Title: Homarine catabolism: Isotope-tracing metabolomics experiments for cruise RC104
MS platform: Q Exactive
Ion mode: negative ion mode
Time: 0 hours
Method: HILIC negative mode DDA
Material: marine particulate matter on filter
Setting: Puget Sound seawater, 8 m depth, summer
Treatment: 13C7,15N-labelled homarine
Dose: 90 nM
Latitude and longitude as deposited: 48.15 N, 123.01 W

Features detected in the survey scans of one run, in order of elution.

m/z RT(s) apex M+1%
229.071 135 1.2e4 -
74.989 137 5.4e4 -
146.024 137 3.0e4 -
468.307 137 2.9e4 -
215.055 137 2.2e4 -
97.028 137 2.1e4 -
455.324 137 2.0e4 -
367.212 137 2.0e4 -
215.082 137 1.9e4 -
453.308 137 1.4e4 -
154.086 138 4.8e4 -
93.000 138 3.5e4 -
373.081 138 2.8e4 -
187.060 139 4.1e4 -
297.170 139 2.7e4 -
125.898 139 1.5e4 -
152.034 139 1.3e4 -
183.102 141 7.0e4 -
134.006 141 5.5e4 -
355.224 141 4.2e4 -
212.018 141 4.0e4 -
138.019 141 3.9e4 -
193.086 141 3.4e4 -
288.156 141 2.3e4 -
165.018 141 1.7e4 -
297.028 141 1.6e4 -
187.017 141 1.5e4 -
84.027 141 1.4e4 -
190.073 141 1.2e4 -
173.117 142 7.9e4 -
143.070 142 7.9e4 -
217.107 142 5.4e4 -
398.229 142 5.0e4 -
245.103 142 3.9e4 -
342.239 142 3.9e4 -
340.224 142 3.7e4 -
363.129 142 3.4e4 -
215.092 142 3.3e4 -
201.112 142 3.1e4 -
293.150 142 3.0e4 -
203.092 142 2.8e4 -
173.045 142 2.2e4 -
454.292 142 2.2e4 -
217.071 142 1.8e4 -
109.065 142 1.8e4 -
164.034 142 1.7e4 -
61.003 142 1.7e4 -
181.991 142 1.6e4 -
243.087 142 1.6e4 -
165.055 142 1.4e4 -
291.108 142 1.4e4 -
113.060 142 1.4e4 -
169.050 142 1.3e4 -
186.113 144 9.3e4 -
185.081 144 8.2e4 -
242.139 144 6.6e4 -
227.140 144 6.2e4 -
207.102 144 5.4e4 -
596.403 144 4.7e4 -
169.086 144 4.6e4 -
171.065 144 4.5e4 -
115.039 144 4.2e4 -
229.155 144 4.1e4 -
321.119 144 3.9e4 -
201.124 144 3.7e4 -
173.081 144 3.2e4 -
208.110 144 3.1e4 -
143.034 144 3.0e4 -
200.128 144 2.9e4 -
93.018 144 2.9e4 -
238.127 144 2.8e4 -
127.075 144 2.8e4 -
158.081 144 2.7e4 -
259.082 144 2.7e4 -
215.099 144 2.6e4 -
187.097 144 2.6e4 -
151.039 144 2.5e4 -
201.076 144 2.4e4 -
181.086 144 2.3e4 -
127.039 144 2.1e4 -
482.334 144 1.7e4 -
257.103 144 1.7e4 -
227.056 144 1.5e4 -
185.045 144 1.5e4 -
167.070 144 1.4e4 -
99.044 144 1.2e4 -
357.061 145 5.3e4 -
159.102 145 5.3e4 -
211.279 145 4.9e4 -
178.026 145 4.6e4 -
245.066 145 4.5e4 -
61.036 145 3.6e4 -
141.055 145 3.5e4 -
269.139 145 3.3e4 -
203.055 145 2.5e4 -
97.065 145 2.4e4 -
172.062 145 1.8e4 -
164.046 145 1.2e4 -
121.051 146 7.5e4 -
134.035 146 7.0e4 -
122.035 146 6.8e4 -
148.051 146 6.5e4 -
130.040 146 6.1e4 -
133.051 146 6.0e4 -
68.013 146 6.0e4 -
163.062 146 5.5e4 -
110.035 146 4.9e4 -
159.067 146 4.6e4 -
157.051 146 4.4e4 -
93.008 146 3.9e4 -
186.078 146 3.9e4 -
98.023 146 3.6e4 -
108.055 146 3.4e4 -
76.987 146 3.1e4 -
108.019 146 3.0e4 -
121.039 146 2.7e4 -
127.050 146 2.0e4 -
198.078 146 1.7e4 -
216.088 146 1.4e4 -
84.044 146 1.2e4 -
131.035 148 7.8e4 -
90.970 148 7.4e4 -
141.001 148 6.0e4 -
150.066 148 5.9e4 -
171.067 148 5.4e4 -
147.067 148 5.3e4 -
138.066 148 4.6e4 -
61.986 148 3.6e4 -
140.964 148 3.5e4 -
175.062 148 3.1e4 -
149.046 148 2.8e4 -
135.066 148 2.8e4 -
90.008 148 2.4e4 -
161.082 148 1.8e4 -
156.056 148 1.7e4 -
152.045 148 1.6e4 -
71.013 148 1.2e4 -
140.045 148 1.2e4 -
112.039 148 1.2e4 -
107.933 149 1.5e4 -
170.081 149 1.3e4 -
228.931 150 5.6e4 -
180.071 150 2.0e4 -
222.914 150 1.8e4 -
76.990 150 1.2e4 -
162.959 151 8.3e4 -
180.957 151 3.3e4 -
160.948 153 2.1e4 -
156.942 153 1.9e4 -
61.017 154 7.7e4 -
98.954 154 5.8e4 -
141.001 154 5.6e4 -
134.071 154 2.8e4 -
94.029 154 2.3e4 -
281.248 154 1.5e4 -
250.036 154 1.4e4 -
157.051 155 3.9e4 -
109.009 155 3.9e4 -
156.995 155 2.8e4 -
94.003 155 1.2e4 -
212.133 157 3.6e4 -
143.914 157 3.3e4 -
118.941 157 2.9e4 -
61.017 158 6.6e4 -
115.919 158 1.8e4 -
103.998 158 1.6e4 -
158.934 158 1.4e4 -
146.035 158 1.3e4 -
162.078 158 1.3e4 -
310.877 158 1.2e4 -
135.030 158 1.2e4 -
211.279 159 5.4e4 -
114.018 159 3.5e4 -
211.912 159 3.1e4 -
138.909 159 2.3e4 -
61.026 159 1.8e4 -
212.123 159 1.7e4 -
84.019 159 1.6e4 -
138.030 159 1.6e4 -
160.062 159 1.1e4 -
114.933 160 5.7e4 -
118.926 160 3.2e4 -
107.922 160 2.7e4 -
117.091 160 1.2e4 -
134.893 162 4.5e4 -
153.031 162 3.0e4 -
188.092 162 1.9e4 -
88.039 163 3.2e4 -
246.929 163 2.1e4 -
144.954 163 1.1e4 -
61.003 164 1.4e4 -
136.890 164 1.4e4 -
61.010 164 1.2e4 -
118.932 164 1.2e4 -
99.924 166 6.0e4 -
133.086 166 2.4e4 -
142.956 166 2.2e4 -
244.905 166 2.2e4 -
160.953 167 1.5e4 -
157.010 167 1.2e4 -
